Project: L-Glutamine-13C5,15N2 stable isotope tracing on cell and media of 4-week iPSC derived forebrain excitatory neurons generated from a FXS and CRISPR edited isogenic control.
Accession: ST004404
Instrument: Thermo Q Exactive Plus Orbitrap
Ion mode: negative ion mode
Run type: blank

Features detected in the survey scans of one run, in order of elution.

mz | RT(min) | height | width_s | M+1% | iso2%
343.109 | 8.16 | 8.7e4 | 13 | - | -
269.096 | 8.16 | 8.0e4 | 10 | - | -
391.103 | 8.16 | 6.8e4 | 10 | - | -
133.045 | 8.18 | 4.6e5 | 13 | - | -
144.066 | 8.18 | 2.6e5 | 20 | - | -
305.153 | 8.18 | 2.4e5 | 5 | - | -
340.122 | 8.18 | 1.8e5 | 8 | - | -
480.203 | 8.18 | 1.7e5 | 12 | - | -
218.067 | 8.18 | 1.5e5 | 11 | - | -
323.080 | 8.18 | 1.4e5 | 11 | - | -
147.055 | 8.18 | 1.3e5 | 11 | - | -
115.052 | 8.18 | 1.3e5 | 8 | - | -
470.132 | 8.18 | 1.1e5 | 11 | 22 | -
115.058 | 8.18 | 9.7e4 | 62 | - | -
410.148 | 8.18 | 1.9e5 | 11 | - | -
274.074 | 8.18 | 1.3e5 | 8 | - | -
326.131 | 8.18 | 6.2e4 | 14 | - | -
132.045 | 8.20 | 4.6e5 | 14 | - | -
138.055 | 8.20 | 2.1e5 | 21 | - | -
152.092 | 8.20 | 2.0e5 | 9 | - | -
156.066 | 8.20 | 1.9e5 | 37 | - | -
132.066 | 8.20 | 1.3e5 | 16 | - | -
215.009 | 8.20 | 1.3e5 | 140 | - | -
511.159 | 8.20 | 1.2e5 | 12 | 47 | -
186.051 | 8.20 | 1.2e5 | 13 | - | -
108.038 | 8.20 | 1.1e5 | 17 | - | -
212.094 | 8.20 | 1.1e5 | 14 | - | -
203.057 | 8.20 | 9.7e4 | 6 | - | -
487.197 | 8.20 | 7.4e4 | 13 | - | -
230.068 | 8.20 | 7.4e4 | 7 | - | -
140.045 | 8.20 | 7.1e4 | 6 | - | -
126.019 | 8.20 | 6.6e4 | 6 | - | -
326.139 | 8.20 | 6.5e4 | 6 | - | -
656.243 | 8.21 | 9.4e4 | 16 | - | -
84.044 | 8.23 | 5.4e5 | 14 | - | -
541.170 | 8.23 | 3.5e5 | 9 | 23 | 6
102.055 | 8.23 | 2.3e5 | 23 | - | -
126.055 | 8.23 | 2.2e5 | 18 | - | -
389.158 | 8.23 | 1.7e5 | 10 | - | -
381.085 | 8.23 | 1.2e5 | 16 | - | -
678.295 | 8.23 | 9.3e4 | 10 | 29 | -
540.174 | 8.23 | 8.5e4 | 10 | - | -
170.082 | 8.23 | 7.2e4 | 6 | - | -
334.095 | 8.23 | 6.3e4 | 6 | - | -
571.141 | 8.23 | 6.1e4 | 9 | - | -
555.167 | 8.25 | 4.8e5 | 9 | 24 | -
266.077 | 8.25 | 1.9e5 | 11 | - | -
146.024 | 8.25 | 1.5e5 | 441 | - | -
267.086 | 8.25 | 1.4e5 | 14 | - | -
502.197 | 8.25 | 1.3e5 | 11 | - | -
150.055 | 8.25 | 1.0e5 | 11 | - | -
109.028 | 8.25 | 9.7e4 | 10 | - | -
266.069 | 8.25 | 9.6e4 | 9 | - | -
178.061 | 8.25 | 7.9e4 | 11 | - | -
457.125 | 8.25 | 7.4e4 | 9 | - | -
411.140 | 8.25 | 3.2e5 | 17 | - | -
583.210 | 8.25 | 7.3e4 | 11 | 27 | -
131.035 | 8.27 | 4.6e5 | 9 | - | -
525.156 | 8.27 | 2.6e5 | 11 | - | -
616.214 | 8.27 | 1.2e5 | 13 | - | -
225.089 | 8.27 | 9.5e4 | 13 | - | -
229.084 | 8.27 | 8.1e4 | 4 | - | -
255.100 | 8.27 | 7.7e4 | 7 | - | -
136.039 | 8.27 | 7.0e4 | 16 | - | -
242.104 | 8.27 | 6.2e4 | 14 | - | -
473.163 | 8.28 | 2.1e5 | 16 | - | -
441.138 | 8.28 | 6.0e4 | 13 | - | -
442.155 | 8.30 | 1.4e5 | 17 | - | -
173.056 | 8.30 | 1.0e5 | 7 | - | -
448.040 | 8.30 | 7.9e4 | 8 | - | -
370.062 | 8.30 | 6.9e4 | 7 | - | -
293.099 | 8.30 | 4.7e5 | 11 | 10 | -
103.002 | 8.32 | 2.1e5 | 16 | - | -
131.045 | 8.32 | 1.9e5 | 16 | - | -
140.071 | 8.32 | 8.4e4 | 98 | - | -
360.011 | 8.32 | 6.8e4 | 9 | - | -
578.195 | 8.33 | 2.9e5 | 11 | 20 | -
529.159 | 8.33 | 6.6e4 | 17 | - | -
93.033 | 8.35 | 4.9e5 | 137 | - | -
136.050 | 8.35 | 4.7e5 | 10 | - | -
326.038 | 8.35 | 3.0e5 | 14 | 11 | -
212.075 | 8.35 | 1.2e5 | 434 | - | -
349.117 | 8.35 | 1.1e5 | 9 | - | -
110.071 | 8.35 | 1.1e5 | 40 | - | -
156.056 | 8.35 | 8.3e4 | 7 | - | -
109.041 | 8.35 | 6.2e4 | 14 | - | -
504.188 | 8.35 | 3.2e5 | 3 | - | -
552.225 | 8.35 | 2.4e5 | 6 | - | -
417.156 | 8.35 | 2.0e5 | 6 | - | -
328.045 | 8.35 | 1.4e5 | 6 | - | -
280.050 | 8.35 | 7.5e4 | 27 | - | -
131.034 | 8.37 | 4.0e5 | 16 | - | -
361.008 | 8.37 | 1.9e5 | 14 | 21 | -
288.070 | 8.37 | 1.1e5 | 13 | - | -
214.047 | 8.37 | 8.0e4 | 13 | - | -
89.013 | 8.37 | 7.3e4 | 6 | - | -
158.035 | 8.37 | 6.2e4 | 9 | - | -
329.125 | 8.39 | 2.5e5 | 12 | - | -
258.060 | 8.42 | 1.1e5 | 13 | - | -
192.066 | 8.42 | 7.7e4 | 87 | - | -
